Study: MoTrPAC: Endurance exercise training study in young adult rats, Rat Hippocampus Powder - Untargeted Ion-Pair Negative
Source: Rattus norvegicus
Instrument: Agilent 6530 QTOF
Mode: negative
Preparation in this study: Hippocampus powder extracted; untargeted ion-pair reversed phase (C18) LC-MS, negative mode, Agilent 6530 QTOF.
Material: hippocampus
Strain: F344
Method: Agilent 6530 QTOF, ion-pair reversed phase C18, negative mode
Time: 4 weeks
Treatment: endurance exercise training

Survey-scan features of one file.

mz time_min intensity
661.968 5.29 9.4e2
579.968 5.29 9.4e2
558.991 5.30 1.1e3
966.003 5.30 1.0e3
216.854 5.32 9.7e2
102.976 5.34 2.3e3
333.059 5.39 2.7e3
210.045 5.39 1.1e3
135.030 5.42 2.3e3
1056.033 5.45 9.7e2
241.013 5.47 1.2e3
517.977 5.54 2.1e3
595.937 5.54 2.1e3
449.973 5.54 1.4e3
521.960 5.54 9.0e2
435.958 5.55 2.6e3
569.066 5.55 2.0e3
599.995 5.55 2.0e3
499.967 5.55 1.7e3
843.109 5.55 1.4e3
469.037 5.55 1.4e3
447.960 5.55 1.3e3
696.972 5.55 1.3e3
695.965 5.55 1.3e3
465.065 5.57 2.7e3
417.948 5.59 1.3e3
628.884 5.60 1.9e3
304.078 5.60 1.1e3
447.013 5.60 1.1e3
471.052 5.60 9.7e2
449.070 5.62 1.4e3
401.954 5.62 1.4e3
189.004 5.62 1.1e3
444.093 5.62 1.1e3
575.969 5.62 1.0e3
596.944 5.64 2.4e3
597.949 5.64 1.7e3
828.914 5.64 1.6e3
117.020 5.64 1.0e3
632.912 5.65 2.1e3
630.897 5.65 2.0e3
373.038 5.65 1.3e3
796.977 5.65 1.1e3
830.924 5.67 2.1e3
808.944 5.67 2.1e3
351.056 5.67 1.8e3
142.999 5.67 1.5e3
403.969 5.67 1.2e3
1129.966 5.67 1.0e3
628.897 5.67 9.9e2
823.171 5.67 9.0e2
1127.951 5.67 9.0e2
565.034 5.69 1.2e3
99.009 5.69 1.2e3
365.037 5.69 1.0e3
647.135 5.70 3.0e3
723.975 5.70 1.7e3
266.089 5.70 1.6e3
115.004 5.70 1.4e3
112.989 5.70 1.4e3
326.110 5.70 1.4e3
895.984 5.70 1.0e3
511.028 5.72 3.5e3
129.020 5.72 3.1e3
645.122 5.72 2.0e3
1110.309 5.72 9.1e2
145.013 5.72 8.9e2
380.029 5.74 2.6e3
738.202 5.74 2.0e3
173.009 5.75 3.3e3
699.041 5.75 1.0e3
815.040 5.75 1.0e3
721.963 5.77 1.8e3
471.104 5.77 1.2e3
1109.308 5.77 1.0e3
516.008 5.77 1.0e3
422.927 5.79 1.7e3
462.031 5.79 1.3e3
607.966 5.79 1.0e3
628.887 5.80 1.2e3
209.031 5.87 4.2e3
57.036 5.87 1.5e3
966.001 5.87 1.1e3
522.107 5.89 3.0e3
147.030 5.89 2.7e3
87.009 5.89 2.7e3
540.118 5.89 2.1e3
1135.331 5.89 1.8e3
102.976 5.90 3.6e3
1023.978 5.90 3.2e3
553.037 5.90 1.7e3
59.015 5.90 1.3e3
429.060 5.92 3.1e3
298.024 5.94 2.6e3
800.002 5.94 2.3e3
624.012 5.94 1.6e3
343.021 5.94 1.5e3
1112.024 5.94 1.4e3
401.057 5.94 1.3e3
702.026 5.94 1.1e3
